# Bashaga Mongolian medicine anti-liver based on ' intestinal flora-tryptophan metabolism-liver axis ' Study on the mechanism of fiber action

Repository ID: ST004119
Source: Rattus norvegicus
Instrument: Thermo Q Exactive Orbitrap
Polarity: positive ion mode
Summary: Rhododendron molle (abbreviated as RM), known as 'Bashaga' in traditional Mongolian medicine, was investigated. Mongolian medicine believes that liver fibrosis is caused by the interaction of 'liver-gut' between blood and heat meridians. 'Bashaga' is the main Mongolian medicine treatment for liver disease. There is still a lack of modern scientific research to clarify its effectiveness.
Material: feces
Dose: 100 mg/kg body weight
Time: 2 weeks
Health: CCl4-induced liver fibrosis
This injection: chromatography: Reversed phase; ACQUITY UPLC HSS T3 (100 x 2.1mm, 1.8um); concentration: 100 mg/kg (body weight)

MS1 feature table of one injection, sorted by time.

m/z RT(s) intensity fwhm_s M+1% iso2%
515.3346 500 4.1e5 20 - -
433.3312 500 4.0e5 13 - -
219.2106 500 3.9e5 13 - -
349.2733 500 3.6e5 35 - -
217.1588 500 3.0e5 15 - -
273.2212 500 2.9e5 17 - -
702.4615 500 2.9e5 15 - -
199.1693 500 2.8e5 9 - -
105.0703 500 2.8e5 28 - -
195.1745 500 2.8e5 9 - -
321.2420 500 2.8e5 20 - -
412.3286 500 2.8e5 9 - -
165.1638 500 2.6e5 13 - -
287.2366 500 2.4e5 13 - -
199.1481 500 2.3e5 13 - -
235.2056 500 2.1e5 13 - -
315.2298 500 2.1e5 24 - -
139.1118 500 1.9e5 28 - -
257.2261 500 1.8e5 50 - -
337.2370 502 2.6e6 9 - -
415.3028 502 2.1e6 11 24 -
359.2943 502 2.0e6 9 - -
487.3396 502 1.7e6 11 - -
175.1482 502 1.7e6 11 16 -
219.1743 502 1.5e6 11 - -
204.1382 502 1.5e6 9 - -
407.3305 502 1.3e6 11 30 -
187.1482 502 1.3e6 11 - -
133.1013 502 1.0e6 11 - -
231.1743 502 9.8e5 9 - -
161.1325 502 9.6e5 13 - -
221.1536 502 9.4e5 9 - -
621.3759 502 7.8e5 9 - -
455.3133 502 7.8e5 9 - -
163.1481 502 7.0e5 11 - -
599.3937 502 6.7e5 9 - -
135.1169 502 6.5e5 13 - -
320.1043 502 6.3e5 6 - -
447.3466 502 6.0e5 11 - -
119.0858 502 6.0e5 11 - -
191.1793 502 5.9e5 11 - -
465.3576 502 5.8e5 9 - -
450.3575 502 5.7e5 15 - -
159.1169 502 5.6e5 13 - -
109.1016 502 5.6e5 13 - -
353.1771 502 5.4e5 9 - -
121.1014 502 5.2e5 11 - -
572.4363 502 5.2e5 6 - -
679.4749 502 5.2e5 13 38 -
716.4417 502 5.2e5 15 42 -
473.3249 502 5.1e5 22 - -
173.1325 502 4.9e5 11 - -
145.1012 502 4.7e5 11 - -
407.3154 502 4.6e5 17 - -
112.5200 502 4.5e5 41 - -
177.1274 502 4.5e5 11 - -
181.1588 502 3.9e5 9 - -
165.1275 502 3.8e5 17 - -
343.2630 502 3.7e5 9 - -
167.1431 502 3.2e5 9 - -
185.1325 502 3.2e5 9 - -
111.1171 502 3.0e5 9 - -
107.0859 502 3.0e5 11 - -
185.1538 502 3.0e5 11 - -
225.1849 502 2.9e5 15 - -
475.3411 502 2.9e5 33 - -
319.0960 502 2.9e5 9 - -
169.1223 502 2.8e5 6 - -
677.4588 502 2.4e5 50 - -
427.2457 502 2.3e5 9 - -
155.1066 502 2.2e5 20 - -
261.1849 502 2.2e5 13 - -
489.3189 502 2.1e5 13 - -
453.2978 502 2.0e5 35 - -
433.2932 502 1.9e5 50 - -
130.1538 502 1.9e5 24 - -
465.2969 502 1.9e5 11 - -
151.0753 502 1.9e5 11 - -
193.1223 502 1.9e5 30 - -
786.4463 502 1.8e5 39 - -
179.1431 504 1.2e6 13 - -
200.2277 504 5.2e5 52 - -
267.2317 504 4.9e5 28 - -
480.3442 504 3.0e5 9 - -
608.4306 506 1.2e6 9 - -
528.4106 506 6.0e5 9 - -
429.3364 506 5.8e5 22 37 -
418.2984 506 4.5e5 13 - -
482.3602 506 4.2e5 9 - -
359.2612 506 3.1e5 9 - -
265.1797 506 3.0e5 17 - -
484.3843 508 8.3e5 9 - -
377.2692 508 6.8e5 11 - -
204.0866 508 3.5e5 9 - -
440.3582 510 9.7e5 9 - -
396.3320 510 9.6e5 11 - -
471.3456 510 5.4e5 11 - -
312.2531 510 4.3e5 24 - -
431.3518 510 3.6e5 13 - -
456.3179 510 2.2e5 22 - -
330.2635 513 2.2e6 11 - -
441.2998 513 1.7e6 11 34 -
335.2790 513 1.2e6 9 - -
341.2836 513 7.7e5 9 - -
373.2735 513 7.1e5 28 - -
291.2527 513 7.0e5 9 - -
379.3051 513 5.4e5 9 - -
313.2347 513 4.6e5 7 - -
352.3053 513 4.2e5 7 - -
413.2661 513 3.1e5 11 - -
323.2724 513 2.2e5 7 - -
369.3148 513 2.0e5 7 - -
355.1775 515 2.2e6 9 - -
464.3134 515 1.9e6 9 24 -
439.3203 515 1.1e6 13 - -
314.2873 515 9.4e5 13 21 -
417.2270 515 9.3e5 7 23 -
357.1729 515 8.2e5 9 - -
396.2041 515 7.5e5 9 - -
453.3359 515 7.1e5 9 - -
329.2685 515 5.2e5 13 - -
469.3300 515 5.0e5 15 41 -
353.1772 515 4.7e5 9 - -
197.1536 515 4.2e5 11 - -
195.1381 515 4.0e5 15 - -
435.3256 515 3.8e5 9 - -
280.2350 515 3.8e5 15 - -
211.1692 515 3.8e5 13 - -
394.2030 515 3.5e5 13 - -
586.4151 515 3.3e5 11 - -
151.1118 515 2.9e5 15 - -
153.1274 515 2.4e5 26 - -
393.3143 515 2.3e5 9 - -
438.3444 515 2.2e5 37 - -
166.9908 515 2.2e5 107 - -
179.1794 515 2.0e5 17 - -
183.1379 515 2.0e5 9 - -
137.1325 515 1.9e5 44 - -
322.2738 517 6.2e5 9 - -
385.3098 517 3.8e5 17 - -
367.2630 517 1.9e5 9 - -
481.2923 519 5.6e5 11 28 -
431.3137 519 2.8e5 9 - -
462.3299 521 1.7e6 9 - -
391.3204 521 1.2e6 9 - -
309.2421 521 9.6e5 41 - -
515.3184 521 8.6e5 9 33 -
501.3552 521 7.7e5 20 34 -
440.3474 521 7.3e5 9 - -
475.3262 521 5.3e5 9 - -
542.3896 521 5.3e5 9 - -
717.3955 521 3.4e5 20 - -
203.1064 521 3.3e5 9 - -
456.4042 521 3.0e5 9 - -
461.3626 521 2.9e5 17 - -
163.0754 521 2.6e5 11 - -
373.3100 521 2.5e5 15 - -
117.9598 521 1.9e5 103 - -
453.3186 523 2.1e6 7 26 -
484.3421 523 1.6e6 9 29 -
313.2734 523 1.2e6 11 - -
499.3764 523 1.0e6 26 27 -
472.3523 523 8.8e5 7 - -
388.3935 523 6.3e5 7 - -
225.0908 523 4.4e5 7 - -
601.3329 523 3.6e5 15 - -
247.2418 523 3.5e5 9 - -
403.2842 523 2.2e5 13 - -
283.2630 523 2.1e5 17 - -
405.2998 526 2.0e6 9 26 -
427.2818 526 1.9e6 9 - -
494.3352 526 1.3e6 9 32 -
371.2944 526 1.0e6 9 - -
498.3635 526 8.9e5 11 - -
391.3355 526 8.2e5 9 - -
339.3046 526 6.2e5 9 - -
510.3564 526 4.3e5 9 - -
209.0960 526 3.5e5 17 - -
634.4266 526 2.9e5 13 - -
649.4647 526 2.4e5 39 - -
511.3391 526 2.3e5 41 - -
331.2626 526 2.2e5 11 - -
176.1560 526 2.1e5 9 - -
497.3235 528 5.5e5 13 - -
363.2892 528 5.1e5 9 - -
146.0601 528 3.0e5 15 - -
428.3371 528 2.8e5 20 - -
517.3880 528 2.2e5 46 - -
349.2347 530 2.6e6 20 18 -
421.3461 530 1.3e6 20 34 -
249.1848 530 1.2e6 11 - -
454.3374 530 8.5e5 11 - -
369.2787 530 7.5e5 9 - -
407.3305 530 7.3e5 11 - -
209.1898 530 6.5e5 9 - -
387.2890 530 6.1e5 9 - -
612.4127 530 5.1e5 13 87 -
481.3282 530 3.4e5 15 - -
774.4826 530 2.9e5 22 - -
310.2455 530 2.4e5 39 - -
